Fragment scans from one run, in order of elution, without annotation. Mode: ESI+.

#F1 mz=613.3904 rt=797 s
70.0682 <5>;
86.0970 <4>;
127.0863 <4>;
148.0972 <12>;
155.0819 <36>;
240.1688 <7>;
243.1670 <6>;
261.1758 <6>;
268.1636 <32>;
300.1901 <9>;
367.2321 <3>;
379.2455 <3>;
397.2452 <17>;
415.2539 <100>;
438.3090 <4>;
466.3055 <15>;
595.3720 <3>;
613.3821 <9>

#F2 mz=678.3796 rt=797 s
86.0979 <17>;
181.0972 <7>;
199.1810 <29>;
209.0875 <12>;
226.1190 <17>;
227.1023 <20>;
242.1462 <19>;
244.1290 <60>;
294.1808 <10>;
294.1938 <8>;
322.1802 <7>;
355.2336 <10>;
407.2595 <40>;
407.2781 <17>;
435.2572 <54>;
452.2737 <9>;
563.3132 <100>;
678.3848 <21>

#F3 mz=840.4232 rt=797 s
120.0811 <11>;
147.0745 <5>;
233.1618 <13>;
242.1456 <5>;
244.1297 <46>;
261.1591 <9>;
328.1614 <16>;
354.1765 <5>;
355.1555 <4>;
356.1628 <13>;
389.2160 <13>;
441.2498 <36>;
469.2403 <30>;
486.2696 <15>;
569.3007 <4>;
579.2853 <7>;
597.3024 <93>;
840.4221 <100>

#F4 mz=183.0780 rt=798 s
55.9372 <31>;
56.9453 <62>;
62.9635 <9>;
67.9369 <7>;
72.9390 <15>;
80.9730 <73>;
95.0154 <6>;
97.9682 <22>;
98.9826 <100>;
105.0270 <3>;
105.0378 <6>;
112.9559 <12>;
115.0519 <16>

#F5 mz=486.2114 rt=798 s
86.0981 <12>;
170.0561 <10>;
202.0786 <11>;
230.0993 <6>;
235.0682 <4>;
245.1197 <9>;
253.0778 <9>;
293.1558 <13>;
324.1443 <3>;
350.1814 <14>;
394.1409 <27>;
394.1725 <100>;
412.1900 <12>;
426.1772 <12>;
432.1868 <8>;
450.1565 <12>;
468.2112 <8>;
486.2177 <74>

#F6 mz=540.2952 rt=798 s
70.0666 <24>;
86.0996 <28>;
132.0996 <7>;
203.1029 <64>;
208.0350 <4>;
282.1863 <10>;
283.1235 <10>;
310.1090 <5>;
373.1456 <17>;
378.1956 <9>;
394.1626 <33>;
522.2308 <14>;
540.3004 <100>

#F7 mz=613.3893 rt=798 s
70.0671 <2>;
86.0972 <2>;
127.0857 <3>;
148.0951 <5>;
155.0810 <24>;
240.1699 <10>;
243.1678 <7>;
261.1813 <9>;
268.1637 <28>;
300.1904 <7>;
357.0636 <3>;
367.2250 <2>;
397.2430 <12>;
415.2525 <100>;
466.2955 <15>;
595.3777 <2>;
613.3844 <17>

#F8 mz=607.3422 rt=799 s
86.0983 <34>;
138.0538 <20>;
223.1439 <34>;
227.1074 <29>;
242.1483 <31>;
244.1259 <23>;
251.1413 <57>;
336.2185 <29>;
336.2342 <25>;
349.0612 <28>;
364.2264 <100>;
379.0739 <20>;
391.0637 <21>;
391.0804 <22>;
553.1089 <30>;
553.1466 <27>;
571.1526 <28>;
607.3331 <28>

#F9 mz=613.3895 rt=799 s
70.0688 <5>;
86.0983 <4>;
127.0859 <3>;
148.0961 <7>;
155.0803 <22>;
240.1690 <7>;
243.1671 <4>;
261.1812 <6>;
268.1666 <20>;
300.1880 <10>;
367.2272 <4>;
369.1379 <3>;
397.2474 <18>;
415.2535 <100>;
466.2909 <6>;
482.2273 <3>;
568.2933 <3>;
613.3847 <19>

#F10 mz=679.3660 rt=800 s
70.0686 <6>;
86.0986 <11>;
181.0979 <4>;
199.1838 <6>;
209.0916 <8>;
227.1246 <3>;
242.1519 <4>;
244.1301 <4>;
245.1125 <100>;
294.1858 <16>;
322.1818 <7>;
407.2509 <10>;
407.2728 <9>;
435.2630 <17>;
436.2617 <6>;
532.2986 <4>;
564.3134 <12>;
679.3605 <34>

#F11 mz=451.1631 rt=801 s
137.0643 <8>;
137.9630 <19>;
139.9829 <20>;
140.0139 <15>;
154.9930 <12>;
251.0461 <41>;
269.0360 <9>;
269.0591 <18>;
269.0738 <10>;
281.0608 <44>;
296.0676 <22>;
297.0530 <30>;
336.1367 <28>;
364.1370 <94>;
382.1344 <25>;
382.1519 <39>;
392.1219 <30>;
410.1396 <100>

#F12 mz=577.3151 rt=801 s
70.0679 <42>;
84.0462 <15>;
86.0996 <20>;
120.0759 <24>;
148.0715 <20>;
170.0413 <68>;
176.1094 <22>;
187.0721 <45>;
187.0858 <23>;
197.1342 <39>;
205.0781 <24>;
241.0867 <26>;
262.0995 <27>;
272.1034 <100>;
285.0887 <74>;
292.2054 <28>;
475.2923 <24>;
577.3212 <40>

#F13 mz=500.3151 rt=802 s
70.0681 <86>;
86.0993 <62>;
144.0982 <49>;
197.1322 <58>;
215.1286 <50>;
243.1630 <64>;
255.1378 <91>;
256.1316 <62>;
274.1441 <57>;
325.1906 <50>;
385.1474 <45>;
387.1746 <45>;
394.1648 <100>;
408.1361 <65>;
456.2573 <49>;
464.2076 <89>;
482.1109 <40>;
482.2122 <40>

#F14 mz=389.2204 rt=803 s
73.0471 <21>;
74.0477 <21>;
149.0944 <26>;
207.0237 <20>;
223.1229 <26>;
224.0768 <21>;
267.9994 <100>;
281.0489 <23>;
285.0864 <29>;
291.1043 <18>;
297.1284 <18>;
301.0671 <54>;
302.0628 <76>;
326.2007 <38>;
327.2172 <25>;
343.1945 <26>;
356.0675 <72>;
389.2165 <92>

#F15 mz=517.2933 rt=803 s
120.0822 <24>;
134.0639 <10>;
201.0398 <12>;
226.1232 <13>;
229.1638 <13>;
239.0988 <13>;
239.1156 <13>;
241.1603 <28>;
245.0867 <14>;
249.1576 <14>;
282.0821 <19>;
330.1455 <29>;
368.1654 <17>;
387.1597 <23>;
453.2158 <38>;
472.2478 <57>;
473.2390 <25>;
517.2889 <100>

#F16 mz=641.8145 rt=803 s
70.0659 <51>;
86.0935 <3>;
140.0770 <8>;
146.0948 <16>;
229.1609 <23>;
244.1325 <15>;
263.1341 <67>;
264.1480 <5>;
360.1947 <100>;
361.1782 <10>;
361.1997 <86>;
382.2017 <6>;
395.1711 <13>;
545.2778 <30>;
641.8210 <8>

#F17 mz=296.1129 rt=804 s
65.0419 <24>;
70.0652 <3>;
86.0991 <8>;
93.0370 <6>;
97.0282 <9>;
121.0290 <30>;
132.1011 <4>;
136.1099 <4>;
146.0229 <5>;
165.0189 <100>;
209.0110 <11>;
223.0415 <4>;
232.0836 <3>;
250.1017 <8>;
250.1329 <6>

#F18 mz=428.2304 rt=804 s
70.0663 <8>;
81.0329 <6>;
120.0828 <18>;
126.0845 <2>;
145.0701 <7>;
145.0789 <42>;
172.0858 <72>;
217.1104 <30>;
235.1040 <13>;
254.1138 <10>;
279.1315 <7>;
285.1546 <29>;
285.1757 <100>;
313.1620 <27>;
313.1788 <7>;
410.1295 <12>

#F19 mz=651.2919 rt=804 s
70.0692 <36>;
147.1027 <28>;
167.0703 <32>;
191.0809 <13>;
217.1307 <68>;
279.1317 <100>;
308.1449 <11>;
337.1413 <17>;
360.2075 <23>;
369.2044 <12>;
380.0896 <12>;
429.1963 <25>;
442.2016 <48>;
554.2382 <14>;
623.2493 <15>;
633.1675 <31>;
633.2350 <31>;
651.2895 <90>

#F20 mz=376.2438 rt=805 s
70.0671 <58>;
72.0457 <9>;
86.0971 <22>;
118.0550 <35>;
118.1204 <12>;
120.0837 <20>;
155.1167 <9>;
206.0876 <10>;
217.1282 <12>;
225.0936 <11>;
229.1523 <100>;
231.1360 <65>;
235.1447 <8>;
267.1043 <12>;
281.0183 <15>;
358.2301 <37>;
358.2464 <7>;
358.2875 <7>

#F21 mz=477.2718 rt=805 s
70.0681 <38>;
86.0976 <6>;
120.0760 <11>;
120.0864 <7>;
129.0585 <4>;
153.0382 <13>;
187.1478 <19>;
221.1187 <18>;
221.1271 <61>;
229.1547 <100>;
230.0754 <10>;
240.0994 <21>;
341.0379 <13>;
459.2202 <7>

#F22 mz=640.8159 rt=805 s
86.0965 <11>;
129.0674 <4>;
201.1203 <5>;
209.0930 <5>;
239.1168 <12>;
240.0966 <8>;
257.1302 <4>;
263.1408 <41>;
294.1844 <9>;
327.1299 <6>;
351.1298 <6>;
360.1939 <100>;
409.1839 <5>;
409.2168 <7>;
488.2628 <5>;
519.2405 <6>;
537.2499 <10>;
600.2648 <8>

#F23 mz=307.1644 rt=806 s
55.0604 <9>;
56.0558 <5>;
72.0829 <62>;
82.9908 <6>;
103.0597 <20>;
107.0533 <5>;
114.0914 <46>;
120.0834 <100>;
121.9902 <3>;
150.0676 <3>;
166.0840 <27>;
190.0621 <9>;
205.0747 <13>;
246.1249 <14>;
261.1175 <11>;
271.0540 <8>

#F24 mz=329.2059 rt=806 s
55.0588 <4>;
71.0521 <6>;
72.0836 <93>;
80.9738 <25>;
86.0976 <40>;
98.9845 <100>;
99.0474 <78>;
105.0701 <4>;
159.0853 <22>;
159.0907 <13>;
170.1149 <71>;
171.9911 <13>;
182.0833 <21>;
186.0887 <14>;
188.0687 <23>

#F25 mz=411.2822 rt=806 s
70.0664 <4>;
72.0851 <35>;
91.0522 <4>;
119.0881 <5>;
128.0667 <41>;
152.1137 <22>;
167.0639 <12>;
203.1210 <26>;
218.1067 <27>;
234.1134 <52>;
268.1783 <74>;
340.2351 <100>;
375.2669 <48>;
393.1915 <54>

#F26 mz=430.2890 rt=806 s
70.0685 <8>;
86.0968 <4>;
112.1125 <11>;
116.0720 <5>;
144.0548 <7>;
144.0717 <7>;
158.1177 <100>;
163.0795 <6>;
177.0462 <4>;
182.0421 <4>;
200.0622 <6>;
271.1342 <2>;
271.2025 <44>;
283.1377 <5>;
386.1823 <9>;
412.1043 <9>

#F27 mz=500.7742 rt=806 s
70.0649 <47>;
70.0693 <10>;
86.0926 <11>;
181.0936 <100>;
213.1212 <81>;
226.1231 <70>;
226.1325 <19>;
294.1775 <32>;
322.1706 <11>;
354.1851 <76>;
354.2007 <23>;
407.2690 <88>;
435.2715 <13>

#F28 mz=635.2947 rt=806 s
70.0668 <26>;
181.0958 <16>;
199.1103 <19>;
203.1042 <100>;
217.1342 <26>;
226.1171 <42>;
227.0981 <21>;
261.1556 <31>;
329.1422 <43>;
344.1703 <28>;
452.2026 <36>;
551.2874 <67>;
581.2853 <26>;
589.2552 <16>;
598.2615 <21>;
599.3101 <39>;
617.3398 <38>;
635.3005 <78>

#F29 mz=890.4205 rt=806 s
70.0676 <12>;
217.1235 <12>;
226.1060 <15>;
227.1024 <12>;
244.1298 <100>;
245.1178 <23>;
327.1650 <18>;
581.2593 <16>;
597.2936 <12>;
598.2901 <42>;
664.2815 <13>;
682.3008 <17>;
712.8325 <18>;
810.4078 <24>;
841.4118 <36>;
842.4039 <34>;
872.3185 <15>;
890.4173 <59>

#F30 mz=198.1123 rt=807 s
51.0251 <11>;
91.0549 <5>;
115.0519 <91>;
116.0499 <22>;
127.0457 <12>;
170.0587 <100>;
180.0684 <62>

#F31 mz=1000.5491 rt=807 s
213.1157 <8>;
226.1207 <7>;
243.1472 <17>;
244.1229 <7>;
337.1597 <7>;
339.1977 <6>;
354.1797 <44>;
407.2494 <7>;
435.2509 <7>;
471.2147 <4>;
549.3004 <6>;
566.2764 <12>;
566.2991 <7>;
660.3797 <7>;
677.4072 <3>;
788.4293 <75>;
788.4677 <18>;
1000.5450 <100>

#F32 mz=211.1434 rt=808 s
53.0426 <11>;
56.9680 <10>;
67.0581 <14>;
70.0665 <40>;
77.0445 <18>;
79.0525 <12>;
84.9584 <6>;
86.1002 <26>;
98.0566 <3>;
138.1342 <20>;
145.0125 <12>;
154.0439 <4>;
155.1582 <4>;
183.1576 <9>;
211.1415 <100>

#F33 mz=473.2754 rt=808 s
70.0673 <30>;
86.0975 <6>;
98.0588 <3>;
126.0566 <6>;
183.1490 <27>;
195.1118 <2>;
211.1435 <26>;
262.3036 <6>;
263.1398 <67>;
308.1835 <2>;
360.1935 <100>;
473.2723 <70>

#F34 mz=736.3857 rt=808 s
169.1011 <6>;
187.1461 <5>;
215.1342 <5>;
254.1118 <20>;
263.1385 <39>;
334.1800 <14>;
343.1690 <5>;
385.2090 <14>;
403.2074 <8>;
403.2242 <7>;
411.2350 <5>;
438.2461 <8>;
456.2304 <6>;
456.2508 <21>;
474.2493 <55>;
718.3193 <10>;
718.3931 <5>;
736.3857 <100>

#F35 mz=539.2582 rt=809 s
70.0653 <21>;
120.0765 <7>;
147.0693 <11>;
172.0956 <19>;
209.0854 <9>;
215.1259 <17>;
218.1044 <9>;
263.1346 <53>;
282.0509 <10>;
283.0385 <7>;
315.1530 <21>;
326.2080 <16>;
327.2118 <11>;
359.2580 <23>;
359.2740 <6>;
401.0955 <12>;
521.2250 <27>;
539.2653 <100>

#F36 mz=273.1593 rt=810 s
128.0582 <16>;
129.0667 <17>;
130.0645 <18>;
143.0733 <25>;
144.0826 <53>;
154.0636 <25>;
155.0706 <14>;
156.0784 <23>;
167.0713 <60>;
168.0795 <100>;
180.0799 <27>;
181.0843 <33>;
182.0909 <16>;
196.1111 <49>;
200.1415 <15>;
210.1271 <19>;
213.0809 <13>;
256.1302 <34>

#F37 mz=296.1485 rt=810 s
65.0378 <7>;
69.0744 <15>;
86.0979 <100>;
91.0547 <43>;
91.0656 <9>;
103.0517 <3>;
119.0507 <10>;
119.0619 <10>;
121.0303 <10>;
121.0643 <20>;
250.1416 <49>;
296.1481 <21>

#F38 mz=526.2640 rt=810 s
70.0698 <9>;
72.0812 <47>;
120.0784 <100>;
166.0849 <29>;
177.0930 <9>;
213.1259 <15>;
219.1427 <41>;
223.1184 <21>;
247.1397 <32>;
280.1263 <17>;
284.1061 <17>;
293.2112 <24>;
302.1177 <24>;
304.1729 <81>;
321.1479 <19>;
326.1903 <19>;
427.2166 <14>;
526.2658 <91>

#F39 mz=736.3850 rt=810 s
167.0835 <13>;
171.0773 <13>;
187.1427 <12>;
254.1130 <12>;
263.1371 <22>;
272.1269 <30>;
290.1380 <9>;
334.1726 <14>;
343.1604 <12>;
383.1900 <9>;
403.2297 <6>;
438.2245 <12>;
456.2337 <12>;
456.2561 <12>;
474.2374 <20>;
474.2579 <46>;
621.3332 <12>;
736.3902 <100>

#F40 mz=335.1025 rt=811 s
136.0752 <43>;
139.9739 <33>;
147.1138 <33>;
157.1084 <34>;
159.1084 <35>;
161.0985 <47>;
218.0805 <68>;
219.0813 <81>;
219.0950 <34>;
231.0924 <70>;
243.0921 <100>;
245.1077 <86>;
261.1031 <44>;
271.1596 <45>;
273.1012 <30>;
289.1222 <62>;
317.0977 <33>;
335.1018 <67>

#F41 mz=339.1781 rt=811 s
102.0513 <8>;
107.0532 <16>;
145.0295 <9>;
159.1092 <20>;
166.0848 <30>;
177.0827 <31>;
204.1016 <100>;
215.1487 <46>;
294.1979 <27>;
303.2028 <27>;
337.1503 <29>

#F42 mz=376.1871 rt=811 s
70.0669 <14>;
72.0842 <2>;
79.0556 <1>;
86.0952 <1>;
86.1020 <1>;
120.0801 <12>;
149.0966 <2>;
176.0709 <3>;
207.0934 <1>;
217.1339 <6>;
229.1414 <4>;
229.1574 <9>;
376.1822 <100>

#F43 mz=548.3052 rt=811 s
70.0699 <10>;
157.1288 <20>;
213.0867 <17>;
263.1223 <13>;
263.1422 <100>;
364.1900 <8>;
464.1449 <26>;
530.2174 <18>;
530.2662 <18>;
530.3149 <18>

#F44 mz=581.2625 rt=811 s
86.0975 <21>;
129.0643 <15>;
195.1138 <42>;
229.1532 <20>;
266.1505 <27>;
296.0830 <17>;
320.1528 <30>;
348.1565 <19>;
353.1797 <56>;
465.1868 <29>;
466.2741 <100>;
519.2206 <30>;
519.2471 <23>;
536.2358 <23>;
547.1885 <43>;
547.2344 <23>;
564.2119 <24>;
581.2635 <16>

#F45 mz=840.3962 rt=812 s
70.0665 <7>;
115.0825 <6>;
147.0780 <7>;
226.1161 <39>;
244.1254 <67>;
245.1149 <15>;
337.1484 <7>;
435.1977 <6>;
452.2413 <10>;
453.2068 <6>;
469.2319 <44>;
470.2307 <9>;
581.2698 <29>;
597.2761 <7>;
597.2916 <10>;
822.2753 <11>;
822.3348 <11>;
840.3904 <100>

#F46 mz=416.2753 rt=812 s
76.0335 <3>;
86.0979 <8>;
98.0962 <9>;
144.1005 <100>;
199.0824 <7>;
241.9516 <4>;
245.1804 <13>;
257.1822 <44>;
285.1807 <14>;
370.0931 <7>

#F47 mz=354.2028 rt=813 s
70.0677 <53>;
72.0858 <2>;
84.0462 <8>;
86.0967 <2>;
138.0910 <4>;
144.1015 <100>;
183.1126 <9>;
183.1327 <3>;
183.1475 <21>;
195.1104 <4>;
195.1413 <3>;
211.1412 <5>;
257.1835 <2>

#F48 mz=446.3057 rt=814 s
69.0697 <20>;
86.0984 <86>;
87.1015 <30>;
128.1094 <10>;
173.1272 <100>;
174.1295 <85>;
196.0828 <13>;
201.1190 <32>;
201.1300 <21>;
202.1234 <55>;
245.1864 <65>;
246.1722 <11>;
246.1846 <25>;
246.1964 <11>;
253.1337 <11>;
314.1998 <6>;
315.1830 <16>;
315.2051 <28>

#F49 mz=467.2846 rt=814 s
70.0628 <1>;
70.0713 <1>;
128.0259 <1>;
211.0982 <6>;
223.0983 <1>;
241.1180 <13>;
353.1331 <3>;
354.1981 <30>;
402.6867 <3>;
447.1459 <1>;
447.7474 <5>;
467.2782 <100>

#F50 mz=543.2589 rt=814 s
70.0670 <80>;
136.0732 <31>;
136.0867 <25>;
181.0997 <19>;
209.0915 <16>;
210.0885 <41>;
226.1205 <100>;
261.1127 <14>;
263.1381 <69>;
264.1298 <42>;
264.1500 <32>;
372.1583 <16>;
389.1549 <17>;
389.1794 <22>;
390.1941 <17>;
395.1790 <23>;
487.2372 <50>;
543.2653 <86>

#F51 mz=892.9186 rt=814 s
70.0682 <9>;
226.1169 <30>;
279.1364 <76>;
389.1790 <25>;
442.2014 <9>;
470.2376 <9>;
597.2551 <18>;
668.3297 <11>;
678.2994 <8>;
685.3009 <8>;
685.3454 <8>;
686.3062 <8>;
695.3308 <8>;
695.3717 <8>;
719.3181 <13>;
719.3417 <17>;
822.3987 <15>;
892.9127 <100>

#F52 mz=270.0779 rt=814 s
56.9479 <15>;
70.9576 <12>;
72.9387 <13>;
81.0726 <13>;
82.9609 <24>;
112.9653 <9>;
120.9745 <8>;
134.9893 <13>;
165.0322 <51>;
167.0724 <12>;
168.0693 <16>;
182.0876 <18>;
183.0888 <14>;
206.1166 <8>;
209.0247 <15>;
211.0412 <100>;
224.1262 <33>;
229.0499 <31>

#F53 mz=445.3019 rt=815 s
69.0727 <3>;
72.0829 <4>;
86.0977 <64>;
105.0678 <2>;
128.1066 <8>;
147.0637 <2>;
173.1270 <100>;
199.1728 <4>;
201.1227 <40>;
227.1745 <2>;
245.1685 <9>;
245.1882 <48>;
281.0504 <6>;
314.2056 <15>;
341.0155 <7>;
341.0289 <3>;
409.1670 <3>;
427.2940 <6>

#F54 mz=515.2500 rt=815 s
70.0687 <19>;
84.0450 <5>;
131.0704 <3>;
136.0737 <40>;
144.0986 <100>;
181.0939 <10>;
227.0969 <15>;
286.1184 <21>;
286.2007 <12>;
307.1637 <88>;
393.1675 <20>;
400.2001 <10>;
479.2739 <5>;
497.1218 <5>;
497.2351 <16>

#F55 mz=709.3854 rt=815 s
101.0685 <3>;
195.0782 <3>;
212.0996 <6>;
214.1655 <3>;
222.0851 <8>;
240.0958 <16>;
323.1349 <4>;
340.1563 <7>;
351.1218 <3>;
353.1771 <5>;
368.1546 <84>;
453.2240 <5>;
453.2498 <16>;
481.2380 <100>;
566.3182 <4>;
594.3260 <90>;
691.3140 <3>;
709.3783 <21>

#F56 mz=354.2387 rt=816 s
70.0670 <71>;
72.0854 <7>;
84.0419 <3>;
86.0974 <4>;
127.0545 <4>;
139.9389 <4>;
144.1015 <100>;
167.0794 <4>;
183.1476 <50>;
195.1173 <12>;
211.1414 <6>;
219.1270 <3>;
223.1058 <6>;
241.1604 <7>;
257.1895 <10>;
336.1535 <8>;
336.2583 <6>;
354.2354 <3>

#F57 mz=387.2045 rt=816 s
70.0698 <2>;
72.0832 <2>;
97.9944 <2>;
147.0496 <3>;
195.0673 <59>;
206.0691 <3>;
211.0614 <7>;
211.1065 <7>;
213.0772 <100>;
231.0925 <6>;
270.1773 <6>;
369.1828 <5>;
387.2064 <56>

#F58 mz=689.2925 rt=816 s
70.0675 <14>;
120.0796 <13>;
146.0621 <12>;
158.0570 <22>;
181.0931 <8>;
203.1057 <8>;
237.0815 <26>;
272.1426 <56>;
316.1231 <100>;
326.1979 <18>;
334.1395 <99>;
425.2178 <8>;
463.1929 <64>;
481.2068 <45>;
481.2228 <18>;
515.2016 <9>;
671.2720 <69>;
671.3165 <17>

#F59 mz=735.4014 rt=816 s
75.0557 <3>;
181.0918 <3>;
186.0869 <8>;
199.1719 <5>;
209.0834 <3>;
209.0932 <6>;
283.1380 <13>;
299.1617 <3>;
366.1868 <5>;
394.1723 <33>;
462.2343 <6>;
479.2325 <6>;
479.2578 <5>;
479.2670 <12>;
507.2517 <66>;
592.3031 <4>;
592.3609 <5>;
620.3365 <100>

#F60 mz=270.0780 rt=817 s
70.9592 <17>;
126.9487 <11>;
156.0804 <77>;
165.0390 <45>;
166.0657 <13>;
167.0688 <11>;
168.0760 <22>;
181.0833 <28>;
182.0930 <50>;
192.0732 <14>;
197.1119 <30>;
207.0979 <22>;
208.0928 <16>;
211.0433 <83>;
223.1261 <15>;
224.1259 <100>;
229.0532 <53>;
252.1261 <29>

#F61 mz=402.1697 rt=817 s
70.0689 <16>;
72.0824 <67>;
72.9368 <16>;
86.1004 <18>;
95.0894 <19>;
110.0616 <20>;
112.0784 <41>;
140.0698 <100>;
171.1564 <25>;
186.1444 <20>;
187.1325 <26>;
204.1495 <21>;
217.1322 <14>;
228.0507 <15>;
259.1464 <47>;
287.1458 <41>;
342.1323 <27>;
384.2799 <28>

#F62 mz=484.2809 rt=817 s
70.0669 <25>;
86.0957 <28>;
133.0650 <61>;
169.1365 <30>;
197.1247 <11>;
294.0927 <13>;
327.2271 <69>;
353.2076 <43>;
353.2222 <21>;
484.2868 <100>

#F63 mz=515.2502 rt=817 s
70.0669 <19>;
72.0866 <5>;
86.1017 <4>;
91.0524 <8>;
136.0725 <30>;
144.1021 <100>;
209.0834 <14>;
214.1800 <3>;
258.1192 <16>;
307.1564 <24>;
307.1680 <52>

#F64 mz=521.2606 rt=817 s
70.0695 <19>;
120.0807 <6>;
151.0676 <5>;
229.1546 <100>;
243.0833 <7>;
265.1193 <27>;
281.0422 <9>;
293.1166 <17>;
326.1927 <6>;
448.1525 <2>;
521.2612 <28>

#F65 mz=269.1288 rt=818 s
139.0568 <8>;
154.0658 <14>;
166.0656 <13>;
167.0727 <51>;
168.0751 <10>;
178.0840 <7>;
180.0824 <36>;
181.0868 <43>;
182.0822 <13>;
183.0918 <17>;
191.0720 <9>;
193.0724 <8>;
196.1103 <28>;
206.0918 <13>;
208.1008 <10>;
223.1208 <100>;
251.1130 <18>;
269.1273 <9>

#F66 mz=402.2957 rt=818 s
70.0661 <100>;
72.0865 <28>;
86.0940 <35>;
112.0724 <98>;
138.0512 <26>;
140.0665 <19>;
140.0760 <51>;
144.0995 <78>;
158.0997 <55>;
165.0769 <14>;
171.1463 <85>;
246.0792 <51>;
271.0595 <54>;
301.0721 <57>;
315.0815 <58>

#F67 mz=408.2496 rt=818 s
70.0681 <4>;
72.0841 <15>;
86.0941 <7>;
96.0469 <5>;
155.0826 <10>;
174.0952 <7>;
183.0792 <7>;
211.0751 <11>;
212.0979 <8>;
249.1494 <8>;
249.1645 <16>;
254.0911 <12>;
277.1589 <22>;
295.1559 <4>;
300.0702 <9>;
311.1322 <9>;
390.1760 <21>;
408.2459 <100>

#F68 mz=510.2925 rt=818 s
70.0693 <15>;
86.0960 <14>;
173.0891 <100>;
215.1496 <15>;
262.0919 <9>;
379.1888 <3>

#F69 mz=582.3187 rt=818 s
70.0663 <7>;
84.0477 <5>;
130.0385 <2>;
167.0796 <4>;
183.1493 <17>;
195.0723 <2>;
211.1486 <11>;
259.0972 <5>;
320.1204 <5>;
338.1260 <17>;
342.2284 <3>;
342.2397 <8>;
399.1108 <3>;
423.2321 <19>;
451.2226 <17>;
469.1932 <5>;
510.2798 <6>;
582.3215 <100>

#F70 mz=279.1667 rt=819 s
65.0406 <3>;
86.0957 <9>;
93.0343 <4>;
120.0791 <4>;
121.0272 <7>;
128.0610 <2>;
149.0231 <100>;
201.0459 <11>

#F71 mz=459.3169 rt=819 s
58.0679 <5>;
70.0669 <3>;
74.0577 <8>;
86.0984 <32>;
101.0754 <2>;
187.1286 <13>;
187.1427 <100>;
215.1387 <71>;
235.0740 <7>;
245.1809 <28>;
245.1990 <4>;
328.2182 <20>;
328.2269 <6>;
441.3148 <13>;
459.3217 <7>

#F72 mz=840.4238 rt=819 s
120.0850 <3>;
147.0801 <8>;
226.1180 <27>;
227.1033 <6>;
227.1364 <5>;
244.1283 <75>;
355.1653 <4>;
373.1879 <6>;
451.2376 <6>;
452.2061 <11>;
469.2378 <79>;
486.2802 <7>;
579.3010 <7>;
597.3011 <21>;
599.3111 <3>;
616.3163 <13>;
822.3697 <6>;
840.4332 <100>

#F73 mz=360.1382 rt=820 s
106.0649 <3>;
110.0677 <14>;
113.0358 <15>;
120.0844 <7>;
141.0757 <8>;
156.0801 <60>;
160.1364 <16>;
167.0707 <6>;
168.0822 <38>;
168.0934 <13>;
195.0794 <5>;
196.0788 <20>;
209.1559 <14>;
283.0925 <22>;
289.1774 <22>;
296.1323 <100>;
360.1346 <6>

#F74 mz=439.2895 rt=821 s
67.0558 <4>;
70.0675 <46>;
72.0809 <12>;
144.1051 <100>;
152.1014 <6>;
168.0714 <10>;
169.1351 <42>;
183.1485 <42>;
197.1247 <5>;
197.1340 <24>;
243.1350 <12>;
288.1212 <13>;
296.2025 <29>;
326.0947 <19>;
335.1192 <19>;
349.1573 <19>;
417.1746 <11>;
421.2604 <42>

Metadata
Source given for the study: vinegar
Acquired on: Agilent 5977B,  TripleTOF5600
Material: commercial vinegar
Study: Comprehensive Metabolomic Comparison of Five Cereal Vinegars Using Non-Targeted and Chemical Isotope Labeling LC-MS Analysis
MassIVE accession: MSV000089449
